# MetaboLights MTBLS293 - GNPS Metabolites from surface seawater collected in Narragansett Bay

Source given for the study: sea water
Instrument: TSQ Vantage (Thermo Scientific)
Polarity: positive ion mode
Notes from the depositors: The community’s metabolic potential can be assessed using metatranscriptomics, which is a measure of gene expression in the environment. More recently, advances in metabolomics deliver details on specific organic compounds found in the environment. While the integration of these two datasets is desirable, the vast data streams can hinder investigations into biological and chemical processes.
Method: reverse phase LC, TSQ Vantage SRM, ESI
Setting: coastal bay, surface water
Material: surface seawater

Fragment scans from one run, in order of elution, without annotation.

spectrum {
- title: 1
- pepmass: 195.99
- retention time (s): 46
|M/Z|Height %|
|:-:|:-:|
|88.9577|5|
|96.9871|5|
|104.9929|5|
|138.0238|9|
|139.1159|4|
|150.0874|7|
|152.0511|4|
|153.0376|4|
|154.8458|100|
|161.0629|9|
|167.0359|5|
|172.9291|6|
|177.0601|10|
|178.1472|12|
|178.9414|15|
}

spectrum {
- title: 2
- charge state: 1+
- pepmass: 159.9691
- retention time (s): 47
|M/Z|Height %|
|:-:|:-:|
|58.0302|4|
|114.0480|19|
|118.0526|28|
|119.1600|8|
|141.9263|100|
|143.1153|25|
}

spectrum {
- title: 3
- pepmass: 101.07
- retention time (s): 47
|M/Z|Height %|
|:-:|:-:|
|54.9480|5|
|58.9884|87|
|67.9626|4|
|82.8995|100|
|83.9119|34|
}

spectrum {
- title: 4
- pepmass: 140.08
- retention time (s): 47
|M/Z|Height %|
|:-:|:-:|
|55.9918|4|
|58.0892|8|
|59.9650|4|
|83.0722|11|
|94.9348|5|
|96.0821|5|
|96.9211|11|
|97.9419|21|
|98.8725|80|
|99.8917|6|
|111.9963|11|
|112.9356|59|
|118.8805|11|
|121.8498|100|
|123.0711|37|
|130.8787|6|
}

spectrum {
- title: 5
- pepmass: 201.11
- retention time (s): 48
|M/Z|Height %|
|:-:|:-:|
|110.9608|18|
|113.9383|7|
|128.9066|50|
|140.9852|6|
|145.0949|5|
|154.9421|10|
|156.0480|10|
|158.8943|10|
|159.9058|60|
|165.1614|5|
|182.9937|100|
|184.1959|5|
}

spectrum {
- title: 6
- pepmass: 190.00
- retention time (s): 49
|M/Z|Height %|
|:-:|:-:|
|88.1158|5|
|101.9340|6|
|113.9274|7|
|128.9549|9|
|131.1055|8|
|132.9991|8|
|144.0534|10|
|144.9383|10|
|145.9612|29|
|147.9887|9|
|148.9153|100|
|154.8728|8|
|160.9166|10|
|162.0504|11|
|166.9308|11|
|169.0989|13|
|170.8067|5|
|172.0167|36|
|172.8855|59|
}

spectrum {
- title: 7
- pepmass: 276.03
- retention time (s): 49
|M/Z|Height %|
|:-:|:-:|
|138.0710|5|
|182.0228|7|
|198.0580|11|
|216.0523|6|
|229.8098|9|
|234.1119|13|
|234.8419|100|
|252.7968|8|
|257.1176|8|
|257.9528|5|
}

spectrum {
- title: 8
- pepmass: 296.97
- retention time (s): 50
|M/Z|Height %|
|:-:|:-:|
|172.1231|6|
|177.0773|10|
|185.0785|9|
|198.8060|7|
|207.1713|5|
|229.1575|6|
|241.9177|8|
|251.0953|36|
|254.2130|10|
|254.9670|12|
|255.7267|100|
|259.2012|5|
|261.2231|8|
|278.2752|19|
|279.2947|89|
}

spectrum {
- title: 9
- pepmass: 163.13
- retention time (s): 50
|M/Z|Height %|
|:-:|:-:|
|72.9927|10|
|89.0370|16|
|90.9991|37|
|101.0538|11|
|104.8864|4|
|107.0509|74|
|117.0190|9|
|119.0045|4|
|120.8378|100|
|121.9489|84|
|135.0428|10|
|139.0266|6|
|140.0574|9|
|145.0417|41|
}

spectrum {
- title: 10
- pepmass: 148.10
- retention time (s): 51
|M/Z|Height %|
|:-:|:-:|
|90.0302|6|
|103.0852|17|
|105.0285|26|
|106.0729|20|
|107.0385|7|
|117.8609|7|
|120.0049|38|
|127.0408|33|
|129.8724|100|
}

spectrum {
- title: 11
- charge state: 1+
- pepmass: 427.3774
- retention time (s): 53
|M/Z|Height %|
|:-:|:-:|
|128.8498|27|
|141.1566|14|
|146.9654|5|
|149.0622|6|
|268.1236|5|
|269.0128|100|
|287.1469|49|
|380.8438|7|
|409.3444|7|
}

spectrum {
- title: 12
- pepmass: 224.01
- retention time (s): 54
|M/Z|Height %|
|:-:|:-:|
|93.0514|5|
|120.9662|7|
|163.9413|8|
|165.0593|27|
|176.9748|54|
|178.0479|48|
|178.9826|4|
|181.1731|7|
|182.8863|100|
|200.9959|5|
|205.1535|6|
|207.2418|8|
|208.1224|13|
}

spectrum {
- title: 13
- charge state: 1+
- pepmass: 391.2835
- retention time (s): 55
|M/Z|Height %|
|:-:|:-:|
|148.9426|53|
|149.9248|92|
|151.0057|100|
|168.0043|12|
|168.9925|30|
|261.9225|10|
|263.0432|9|
|276.8631|6|
|280.9186|53|
|322.0402|12|
|348.7451|8|
|352.0431|52|
|357.7845|5|
|365.0414|8|
|374.9001|59|
|375.8708|12|
}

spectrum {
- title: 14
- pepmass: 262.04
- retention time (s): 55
|M/Z|Height %|
|:-:|:-:|
|145.9553|6|
|162.9225|4|
|168.1647|8|
|193.0278|4|
|219.0701|16|
|219.9527|60|
|220.8476|100|
|234.2459|6|
|243.0957|7|
|244.0123|19|
|245.1918|56|
}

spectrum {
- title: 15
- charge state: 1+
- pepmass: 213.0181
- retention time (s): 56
|M/Z|Height %|
|:-:|:-:|
|96.9086|4|
|99.0505|4|
|120.9890|4|
|131.0848|5|
|153.0898|4|
|162.9918|8|
|166.8458|100|
|169.9959|15|
|170.9945|6|
|171.9194|30|
|177.1916|8|
|184.1393|7|
|191.8517|5|
|194.1220|11|
|195.1112|38|
|196.0674|5|
}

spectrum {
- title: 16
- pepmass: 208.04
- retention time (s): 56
|M/Z|Height %|
|:-:|:-:|
|86.9239|4|
|121.0707|5|
|139.9424|8|
|146.0880|7|
|148.9584|15|
|162.0500|7|
|163.1738|9|
|166.9879|100|
|172.1283|7|
|184.9091|6|
|189.0965|8|
|190.0584|27|
}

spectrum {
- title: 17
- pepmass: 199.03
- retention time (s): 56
|M/Z|Height %|
|:-:|:-:|
|67.0032|14|
|68.9170|38|
|72.0072|15|
|78.8756|18|
|80.8702|47|
|82.9081|85|
|83.9698|9|
|84.9147|9|
|86.0503|14|
|92.9479|40|
|94.9628|41|
|96.0809|10|
|96.9769|100|
|99.9681|22|
|106.9101|43|
|108.1095|10|
|108.9454|15|
|110.9544|37|
|111.9846|9|
|114.0301|21|
|121.1023|34|
|124.9562|12|
|128.1521|27|
|135.0271|11|
|156.0979|12|
|157.8819|92|
|163.1563|18|
|181.0416|35|
}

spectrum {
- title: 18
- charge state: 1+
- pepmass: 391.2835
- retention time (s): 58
|M/Z|Height %|
|:-:|:-:|
|148.9258|100|
|149.8903|69|
|167.0053|34|
|167.9427|7|
|260.7319|4|
|278.9166|14|
|279.9085|48|
|346.2908|6|
}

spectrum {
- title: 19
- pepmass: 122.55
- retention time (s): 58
|M/Z|Height %|
|:-:|:-:|
|81.0398|6|
|82.1049|25|
|87.9804|42|
|88.9479|6|
|93.9732|9|
|103.9817|100|
|104.9739|24|
|106.0378|8|
}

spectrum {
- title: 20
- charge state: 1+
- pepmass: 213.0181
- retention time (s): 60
|M/Z|Height %|
|:-:|:-:|
|88.0538|21|
|88.9064|10|
|98.9030|7|
|113.9799|6|
|131.9911|7|
|139.9507|6|
|142.9541|4|
|149.1724|4|
|152.8279|5|
|156.9405|6|
|158.0104|100|
|163.0375|4|
|167.0229|6|
|167.8631|29|
|170.9807|17|
|172.0125|4|
|172.9258|91|
|195.0890|4|
|195.9299|12|
|197.2234|20|
}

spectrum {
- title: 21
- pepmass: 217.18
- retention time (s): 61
|M/Z|Height %|
|:-:|:-:|
|72.9967|38|
|90.0638|5|
|111.1109|10|
|115.0262|14|
|126.9826|28|
|128.8592|15|
|135.0346|4|
|143.0837|6|
|145.1540|17|
|146.9508|17|
|154.9974|60|
|157.0607|13|
|161.0124|11|
|170.9589|5|
|172.1159|13|
|173.0455|34|
|175.0345|45|
|175.9137|28|
|181.0005|5|
|185.1713|7|
|189.0094|15|
|198.1821|14|
|199.1133|100|
|200.0871|11|
}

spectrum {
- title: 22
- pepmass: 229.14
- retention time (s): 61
|M/Z|Height %|
|:-:|:-:|
|123.1065|5|
|129.0226|21|
|146.9764|27|
|186.9850|7|
|187.9301|19|
|193.1764|8|
|211.0852|100|
|212.0410|5|
}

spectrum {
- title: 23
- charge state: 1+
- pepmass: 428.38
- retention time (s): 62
|M/Z|Height %|
|:-:|:-:|
|128.9879|47|
|136.0895|11|
|268.2634|14|
|269.1433|100|
|270.1065|93|
|282.9937|14|
|287.2897|23|
|288.0736|37|
|301.9971|15|
|315.2731|6|
|318.8850|18|
|356.8962|21|
|381.7880|7|
|382.9794|14|
|387.0839|8|
|391.7593|36|
|411.1199|5|
}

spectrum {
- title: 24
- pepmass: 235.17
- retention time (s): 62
|M/Z|Height %|
|:-:|:-:|
|123.0539|4|
|179.0014|100|
|189.0256|5|
|193.0473|11|
|193.9163|79|
|207.1038|5|
|217.1142|18|
}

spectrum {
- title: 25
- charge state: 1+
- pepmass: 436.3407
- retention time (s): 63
|M/Z|Height %|
|:-:|:-:|
|391.1599|28|
|391.9912|100|
|401.4454|6|
|418.9327|5|
|419.7640|5|
}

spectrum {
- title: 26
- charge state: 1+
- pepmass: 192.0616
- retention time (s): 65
|M/Z|Height %|
|:-:|:-:|
|104.8811|5|
|119.0015|27|
|135.8754|7|
|145.9969|17|
|148.9979|5|
|149.9930|21|
|150.9270|100|
|156.0352|30|
|163.9842|20|
|165.0221|6|
|168.9449|5|
|172.0275|8|
|173.0623|12|
|174.0674|40|
|179.8116|10|
}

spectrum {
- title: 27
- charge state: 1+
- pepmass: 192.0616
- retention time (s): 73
|M/Z|Height %|
|:-:|:-:|
|84.8690|8|
|149.0042|6|
|151.8373|85|
|164.8820|7|
|172.9518|10|
|174.9117|100|
}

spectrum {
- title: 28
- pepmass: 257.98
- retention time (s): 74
|M/Z|Height %|
|:-:|:-:|
|162.0985|7|
|164.0868|7|
|169.0137|7|
|211.1706|7|
|211.9512|5|
|213.1509|5|
|215.0265|7|
|215.9558|11|
|216.7787|98|
|230.0801|7|
|236.9878|13|
|239.1772|41|
|239.8920|100|
|241.0983|15|
|250.2691|6|
}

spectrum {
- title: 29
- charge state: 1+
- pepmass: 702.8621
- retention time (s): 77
|M/Z|Height %|
|:-:|:-:|
|430.7887|52|
|498.7816|15|
|566.6489|100|
|634.6088|39|
}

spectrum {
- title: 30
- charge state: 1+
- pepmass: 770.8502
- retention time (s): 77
|M/Z|Height %|
|:-:|:-:|
|362.7089|4|
|430.7720|15|
|498.7155|32|
|566.6613|32|
|634.6150|100|
|702.5705|78|
}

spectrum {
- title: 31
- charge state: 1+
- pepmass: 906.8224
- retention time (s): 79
|M/Z|Height %|
|:-:|:-:|
|430.6947|8|
|498.7273|9|
|566.6903|14|
|634.6223|38|
|702.6035|52|
|770.5010|100|
|838.5999|38|
}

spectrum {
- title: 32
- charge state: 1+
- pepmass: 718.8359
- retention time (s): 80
|M/Z|Height %|
|:-:|:-:|
|378.8458|5|
|446.7368|43|
|514.6822|14|
|566.7095|8|
|582.6754|100|
|634.6163|5|
|650.5221|34|
}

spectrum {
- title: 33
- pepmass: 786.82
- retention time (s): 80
|M/Z|Height %|
|:-:|:-:|
|446.7615|12|
|566.7791|5|
|582.6310|33|
|634.5080|6|
|650.5981|100|
|702.5880|12|
|718.5444|59|
}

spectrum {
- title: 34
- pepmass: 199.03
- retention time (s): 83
|M/Z|Height %|
|:-:|:-:|
|68.8865|4|
|82.9538|8|
|96.9995|6|
|107.0649|7|
|157.9353|100|
|181.0934|5|
}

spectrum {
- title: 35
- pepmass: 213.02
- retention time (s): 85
|M/Z|Height %|
|:-:|:-:|
|84.0902|6|
|87.8808|16|
|92.0625|5|
|94.9447|5|
|98.0839|6|
|98.8966|5|
|115.9198|6|
|143.1876|9|
|149.1335|7|
|154.0340|9|
|163.1617|6|
|169.0451|19|
|170.1453|11|
|171.1028|8|
|174.9264|5|
|177.1896|9|
|194.1329|5|
|194.9796|100|
|204.0775|8|
}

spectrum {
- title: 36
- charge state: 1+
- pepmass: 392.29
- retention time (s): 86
|M/Z|Height %|
|:-:|:-:|
|148.9131|100|
|149.9146|46|
|166.8864|24|
|255.8835|8|
|261.0142|8|
|261.8597|6|
|278.9816|5|
|280.0884|23|
|346.1399|10|
|347.0724|4|
|374.2838|6|
|383.2790|5|
}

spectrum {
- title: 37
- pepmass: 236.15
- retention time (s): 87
|M/Z|Height %|
|:-:|:-:|
|84.9753|8|
|86.9093|10|
|100.0359|42|
|103.0170|8|
|129.0845|13|
|141.0324|5|
|143.9828|100|
|159.0522|10|
|177.0685|7|
|179.0672|8|
|179.9890|18|
|190.0039|6|
|193.9366|14|
|194.9847|53|
|212.8827|9|
|217.8256|17|
}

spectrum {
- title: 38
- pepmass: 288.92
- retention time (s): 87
|M/Z|Height %|
|:-:|:-:|
|220.8880|100|
|242.9114|7|
|247.9124|5|
|271.2197|19|
|279.9773|11|
}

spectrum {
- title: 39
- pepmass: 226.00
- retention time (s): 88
|M/Z|Height %|
|:-:|:-:|
|180.0242|5|
|184.9559|25|
|207.0460|5|
|207.9267|100|
|208.9508|5|
}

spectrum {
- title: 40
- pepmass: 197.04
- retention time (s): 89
|M/Z|Height %|
|:-:|:-:|
|80.9278|6|
|107.0125|5|
|135.0614|22|
|137.1083|5|
|141.0521|17|
|151.0473|39|
|153.0971|8|
|154.9110|11|
|155.8638|20|
|161.1854|6|
|169.1198|8|
|176.9989|10|
|178.1023|15|
|178.9716|100|
|179.9766|10|
|191.1439|5|
}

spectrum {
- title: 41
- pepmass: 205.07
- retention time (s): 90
|M/Z|Height %|
|:-:|:-:|
|72.0030|10|
|90.8932|28|
|117.9651|4|
|119.0998|4|
|119.9482|5|
|136.0754|7|
|147.0659|4|
|149.1596|6|
|158.9024|18|
|160.0930|10|
|161.0711|5|
|163.0781|7|
|163.9021|13|
|169.0442|18|
|175.1148|5|
|178.0737|10|
|187.0377|100|
|187.9864|6|
}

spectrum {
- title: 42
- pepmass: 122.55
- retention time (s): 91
|M/Z|Height %|
|:-:|:-:|
|78.9426|19|
|90.0381|19|
|94.0470|21|
|94.8775|67|
|101.9593|90|
|102.9691|5|
|103.8949|100|
|104.9144|62|
|111.0670|17|
|113.1270|45|
}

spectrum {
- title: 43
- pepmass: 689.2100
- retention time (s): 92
|M/Z|Height %|
|:-:|:-:|
|347.0360|27|
|349.9614|6|
|365.1488|25|
|408.3189|7|
|464.5260|7|
|497.1003|5|
|509.1397|90|
|510.2244|10|
|527.1476|100|
|528.1626|5|
|543.4589|9|
|569.4462|5|
|572.3563|9|
|573.1203|5|
|629.0013|76|
|642.6940|12|
|670.7415|39|
|671.6030|49|
}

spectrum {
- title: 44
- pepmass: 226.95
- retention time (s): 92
|M/Z|Height %|
|:-:|:-:|
|158.8470|100|
|209.0605|44|
}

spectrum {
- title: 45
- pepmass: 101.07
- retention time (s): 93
|M/Z|Height %|
|:-:|:-:|
|54.9745|10|
|57.8907|13|
|58.9410|49|
|72.0731|8|
|72.9808|51|
|73.9370|23|
|83.0472|100|
|83.8928|26|
}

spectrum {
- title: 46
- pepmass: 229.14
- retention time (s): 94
|M/Z|Height %|
|:-:|:-:|
|112.0364|8|
|113.0649|7|
|128.9210|21|
|146.9376|25|
|161.0583|4|
|183.0167|5|
|185.1097|4|
|185.9777|5|
|187.0632|6|
|187.9396|5|
|193.0950|10|
|201.8835|4|
|210.9745|100|
}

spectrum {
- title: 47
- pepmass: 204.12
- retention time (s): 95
|M/Z|Height %|
|:-:|:-:|
|144.0890|8|
|144.9214|100|
|158.0606|5|
|161.9874|4|
}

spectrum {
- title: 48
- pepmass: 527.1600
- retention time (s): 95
|M/Z|Height %|
|:-:|:-:|
|347.2336|31|
|365.2099|22|
|437.1229|89|
|438.2985|5|
|467.2712|11|
|509.1223|100|
|510.1304|29|
}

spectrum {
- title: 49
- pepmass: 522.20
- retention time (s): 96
|M/Z|Height %|
|:-:|:-:|
|306.0623|7|
|324.9318|40|
|341.0207|5|
|342.6825|7|
|354.0035|6|
|371.4543|4|
|416.9941|6|
|476.0388|19|
|480.0660|6|
|484.0796|5|
|484.8232|4|
|486.7206|100|
|500.8867|7|
|503.7325|22|
|504.3639|45|
|505.0991|25|
}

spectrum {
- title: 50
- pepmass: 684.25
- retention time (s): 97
|M/Z|Height %|
|:-:|:-:|
|324.8391|13|
|338.3136|6|
|342.9922|5|
|486.8017|10|
|595.3384|6|
|608.6405|10|
|612.7975|41|
|629.4003|11|
|630.4875|100|
|646.4304|11|
|648.5460|26|
|665.8516|16|
|667.0842|28|
|674.7087|20|
}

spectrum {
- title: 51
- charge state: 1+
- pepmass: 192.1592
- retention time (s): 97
|M/Z|Height %|
|:-:|:-:|
|151.8656|30|
|156.0694|7|
|157.0882|11|
|169.9304|15|
|174.0334|55|
|175.0790|100|
}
